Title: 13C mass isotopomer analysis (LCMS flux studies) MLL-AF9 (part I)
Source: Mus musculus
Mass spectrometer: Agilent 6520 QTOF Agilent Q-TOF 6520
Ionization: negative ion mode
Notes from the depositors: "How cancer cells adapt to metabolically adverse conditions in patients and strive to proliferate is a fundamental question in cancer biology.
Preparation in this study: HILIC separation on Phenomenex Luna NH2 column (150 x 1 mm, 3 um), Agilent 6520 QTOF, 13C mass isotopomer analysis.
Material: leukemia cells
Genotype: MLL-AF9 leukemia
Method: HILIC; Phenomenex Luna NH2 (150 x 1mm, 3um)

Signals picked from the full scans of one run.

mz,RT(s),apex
451.306,1043,1.2e3
291.092,1043,1.2e3
198.954,1044,1.9e3
307.079,1044,1.7e3
263.004,1044,1.5e3
431.178,1044,1.3e3
360.140,1045,1.3e3
530.291,1045,1.1e3
871.406,1046,2.2e3
405.155,1046,1.2e3
333.106,1046,1.2e3
283.263,1047,1.7e3
435.197,1047,1.7e3
488.269,1047,1.6e3
358.152,1047,1.4e3
198.959,1048,1.7e3
374.140,1048,1.1e3
152.985,1049,3.1e3
472.246,1049,2.4e3
129.020,1049,2.3e3
329.093,1049,2.2e3
460.229,1049,1.6e3
276.048,1049,1.4e3
270.939,1049,1.3e3
210.973,1049,1.3e3
415.176,1050,1.5e3
325.031,1051,3.7e3
501.264,1051,2.5e3
173.003,1051,2.0e3
184.986,1051,1.5e3
399.050,1051,1.3e3
143.107,1051,1.3e3
519.267,1052,1.5e3
297.013,1052,1.2e3
529.287,1053,2.3e3
207.068,1053,1.8e3
141.016,1053,1.4e3
234.919,1053,1.3e3
173.956,1054,1.3e3
479.299,1055,2.3e3
311.913,1055,2.1e3
517.268,1055,1.8e3
162.839,1055,1.7e3
327.036,1055,1.6e3
458.216,1055,1.3e3
474.227,1055,1.2e3
486.248,1056,2.1e3
389.121,1056,1.5e3
196.902,1056,1.4e3
663.345,1056,1.1e3
331.103,1057,2.6e3
358.152,1057,1.9e3
235.180,1057,1.4e3
313.907,1058,2.5e3
444.237,1058,2.0e3
333.915,1058,1.2e3
315.112,1059,1.4e3
288.066,1059,1.4e3
304.063,1060,1.4e3
401.019,1060,1.2e3
374.144,1061,1.6e3
504.268,1061,1.2e3
505.270,1061,1.2e3
255.232,1062,2.2e3
422.107,1062,1.8e3
330.081,1062,1.7e3
415.176,1062,1.4e3
168.989,1064,3.9e3
170.996,1064,2.2e3
173.954,1064,1.2e3
957.970,1065,2.5e3
136.933,1065,1.9e3
618.234,1066,2.3e3
347.088,1066,2.0e3
417.184,1068,1.4e3
345.089,1069,3.8e3
488.273,1069,1.9e3
148.862,1069,1.6e3
719.553,1069,1.5e3
286.910,1069,1.2e3
719.055,1070,3.6e3
474.224,1070,1.3e3
288.068,1070,1.3e3
274.051,1071,3.0e3
718.806,1071,2.1e3
234.922,1071,1.4e3
431.175,1072,1.6e3
672.218,1074,1.4e3
406.003,1075,2.3e3
407.008,1075,2.2e3
347.084,1075,1.8e3
440.946,1076,1.8e3
483.979,1078,3.8e3
448.002,1078,3.7e3
408.011,1078,2.1e3
158.924,1078,1.9e3
503.996,1079,3.9e3
304.060,1079,1.4e3
263.007,1079,1.2e3
853.050,1079,1.2e3
537.909,1079,1.1e3
346.060,1080,2.4e3
831.025,1080,1.3e3
390.126,1081,1.6e3
521.935,1081,1.4e3
141.014,1082,1.2e3
830.357,1084,1.6e3
248.042,1086,1.6e3
445.222,1086,1.2e3
329.092,1087,2.0e3
635.250,1087,1.9e3
401.195,1087,1.3e3
533.174,1088,1.2e3
214.912,1089,2.2e3
289.095,1089,1.3e3
333.108,1089,1.2e3
472.247,1090,2.6e3
474.231,1090,1.5e3
499.276,1090,1.4e3
446.229,1090,1.2e3
388.130,1091,2.8e3
434.892,1091,1.6e3
331.101,1092,2.7e3
347.088,1092,2.2e3
488.265,1092,1.6e3
465.284,1093,1.4e3
365.027,1094,1.2e3
670.222,1095,2.1e3
275.934,1095,1.7e3
358.153,1096,1.7e3
360.144,1096,1.4e3
445.224,1096,1.2e3
489.273,1097,2.7e3
210.931,1097,2.6e3
317.095,1097,1.8e3
471.255,1097,1.5e3
234.921,1097,1.4e3
277.931,1097,1.2e3
487.280,1098,4.1e3
434.888,1098,1.8e3
270.938,1098,1.5e3
235.179,1098,1.4e3
233.923,1098,1.2e3
499.271,1099,1.2e3
196.901,1100,1.4e3
488.271,1101,2.0e3
423.095,1102,1.4e3
531.282,1103,1.5e3
514.292,1103,1.3e3
141.013,1104,1.3e3
636.245,1106,2.2e3
517.268,1106,1.9e3
191.016,1106,1.4e3
315.111,1106,1.2e3
545.284,1106,1.1e3
434.892,1107,1.8e3
327.031,1108,1.6e3
519.272,1108,1.4e3
263.003,1108,1.3e3
436.890,1108,1.2e3
470.254,1109,4.3e3
440.871,1109,1.9e3
358.155,1109,1.8e3
288.066,1109,1.6e3
195.809,1109,1.5e3
128.034,1109,1.1e3
444.236,1110,2.0e3
317.099,1110,1.2e3
210.932,1111,2.7e3
505.270,1111,1.4e3
664.325,1111,1.2e3
513.294,1112,3.3e3
289.092,1112,1.3e3
345.088,1113,4.1e3
543.282,1114,1.2e3
197.806,1115,1.7e3
307.078,1115,1.2e3
235.180,1116,1.3e3
446.234,1117,1.2e3
331.105,1118,2.4e3
162.837,1118,2.0e3
230.529,1118,1.6e3
460.232,1118,1.4e3
378.950,1119,1.1e3
276.046,1120,1.3e3
519.932,1121,1.3e3
502.250,1121,1.1e3
196.905,1122,1.1e3
307.083,1123,1.2e3
347.089,1124,1.9e3
271.156,1125,2.6e3
191.020,1125,1.4e3
275.936,1125,1.3e3
143.106,1127,1.4e3
126.904,1128,1.3e3
565.933,1129,2.5e3
635.253,1129,1.3e3
563.932,1130,1.6e3
510.001,1131,4.1e3
158.925,1131,2.6e3
148.862,1131,2.5e3
408.013,1131,1.7e3
603.915,1131,1.3e3
547.948,1131,1.2e3
168.911,1131,1.1e3
601.894,1132,1.9e3
194.953,1132,1.3e3
234.920,1132,1.3e3
617.868,1133,2.6e3
192.957,1134,2.7e3
174.988,1134,1.4e3
330.082,1136,1.4e3
327.029,1136,1.3e3
289.090,1136,1.3e3
486.976,1136,1.2e3
520.916,1137,2.5e3
402.994,1137,2.0e3
431.175,1139,1.3e3
263.003,1139,1.2e3
233.923,1140,1.4e3
333.916,1140,1.2e3
460.228,1142,1.3e3
294.993,1143,1.2e3
304.063,1144,1.4e3
415.180,1144,1.3e3
472.248,1145,2.5e3
174.955,1145,1.8e3
234.923,1145,1.2e3
329.921,1146,3.3e3
766.104,1146,1.7e3
782.035,1147,1.3e3
371.535,1148,1.7e3
196.904,1148,1.3e3
136.890,1148,1.2e3
360.139,1148,1.2e3
289.096,1149,1.2e3
331.103,1150,2.9e3
214.913,1150,1.9e3
174.953,1150,1.6e3
347.088,1150,1.5e3
141.016,1150,1.2e3
415.175,1150,1.2e3
255.231,1151,2.1e3
502.257,1151,1.4e3
664.321,1151,1.1e3
329.092,1152,2.1e3
423.093,1152,1.7e3
527.276,1152,1.5e3
119.034,1153,2.5e3
191.019,1154,1.4e3
445.228,1154,1.2e3
431.178,1154,1.2e3
446.231,1154,1.1e3
636.245,1155,2.0e3
276.048,1155,1.4e3
362.894,1157,1.2e3
315.903,1157,1.2e3
488.267,1158,1.6e3
423.098,1158,1.4e3
417.183,1158,1.2e3
617.243,1159,1.4e3
519.268,1159,1.3e3
210.931,1160,3.4e3
502.254,1160,1.6e3
458.220,1160,1.6e3
333.105,1161,1.2e3
515.282,1162,2.8e3
261.056,1162,1.7e3
503.272,1164,3.1e3
192.955,1164,1.5e3
278.929,1165,1.1e3
270.935,1166,1.1e3
531.284,1167,1.4e3
335.902,1169,1.4e3
337.896,1169,1.3e3
471.256,1169,1.2e3
276.047,1169,1.1e3
617.239,1170,1.7e3
347.092,1170,1.6e3
288.066,1173,1.4e3
381.904,1173,1.3e3
360.140,1173,1.2e3
444.236,1174,2.0e3
289.091,1174,1.2e3
234.920,1175,1.3e3
196.902,1176,1.8e3
192.957,1176,1.7e3
505.270,1176,1.3e3
174.953,1177,1.9e3
286.909,1177,1.3e3
330.080,1178,1.6e3
365.030,1179,1.1e3
499.278,1180,1.3e3
415.176,1180,1.2e3
327.030,1180,1.2e3
317.096,1182,1.6e3
283.263,1183,1.3e3
372.133,1183,1.3e3
233.925,1184,1.4e3
115.075,1187,1.6e3
347.087,1187,1.5e3
289.097,1187,1.1e3
488.273,1188,1.8e3
390.129,1188,1.3e3
234.923,1190,1.5e3
318.886,1190,1.3e3
444.237,1192,1.9e3
294.993,1192,1.3e3
330.081,1193,1.4e3
195.810,1194,1.4e3
233.923,1194,1.3e3
271.157,1195,2.1e3
347.090,1195,1.5e3
360.146,1195,1.2e3
263.004,1196,1.2e3
472.245,1197,2.1e3
197.806,1197,1.7e3
307.078,1198,1.3e3
311.910,1202,3.1e3
362.893,1202,1.3e3
331.101,1203,2.1e3
248.044,1203,1.4e3
635.243,1204,1.2e3
488.271,1205,1.6e3
235.181,1205,1.2e3
288.068,1205,1.2e3
486.244,1206,1.4e3
460.229,1207,1.5e3
303.076,1207,1.1e3
234.921,1209,1.6e3
173.954,1210,1.7e3
286.909,1210,1.2e3
390.134,1211,1.1e3
489.271,1213,1.9e3
317.095,1213,1.5e3
288.064,1213,1.2e3
318.890,1216,1.3e3
347.089,1217,1.3e3
334.913,1218,1.2e3
271.156,1219,1.7e3
439.874,1219,1.5e3
315.905,1219,1.3e3
330.078,1220,1.5e3
197.805,1220,1.3e3
505.270,1220,1.3e3
381.908,1221,1.3e3
255.232,1222,2.2e3
488.278,1222,1.6e3
289.096,1223,1.4e3
174.986,1223,1.2e3
275.935,1224,1.8e3
997.012,1225,1.6e3
358.154,1225,1.4e3
502.257,1227,1.2e3
486.248,1228,1.5e3
286.912,1228,1.5e3
325.030,1231,2.1e3
329.092,1231,2.0e3
347.087,1231,1.4e3
277.930,1234,1.6e3
214.913,1235,2.4e3
330.081,1237,1.3e3
499.278,1237,1.2e3
331.099,1238,1.6e3
333.915,1240,1.5e3
362.894,1240,1.4e3
423.095,1241,1.4e3
472.248,1242,1.9e3
672.221,1244,1.5e3
529.287,1244,1.5e3
115.075,1244,1.3e3
501.260,1245,1.7e3
278.929,1245,1.4e3
248.972,1246,4.4e3
192.955,1249,1.5e3
283.263,1249,1.4e3
382.901,1252,1.2e3
318.886,1253,1.7e3
325.030,1253,1.4e3
143.106,1253,1.2e3
517.274,1256,1.2e3
275.934,1259,2.1e3
325.026,1259,1.9e3
192.955,1260,1.5e3
195.808,1260,1.3e3
313.907,1262,3.2e3
488.270,1262,1.2e3
362.893,1265,1.6e3
333.913,1265,1.5e3
255.231,1266,1.9e3
325.033,1266,1.3e3
210.931,1268,3.7e3
470.253,1268,2.0e3
192.958,1268,1.6e3
311.910,1270,3.0e3
997.014,1270,1.5e3
261.918,1272,1.2e3
234.923,1274,1.8e3
134.893,1275,1.8e3
192.955,1275,1.2e3
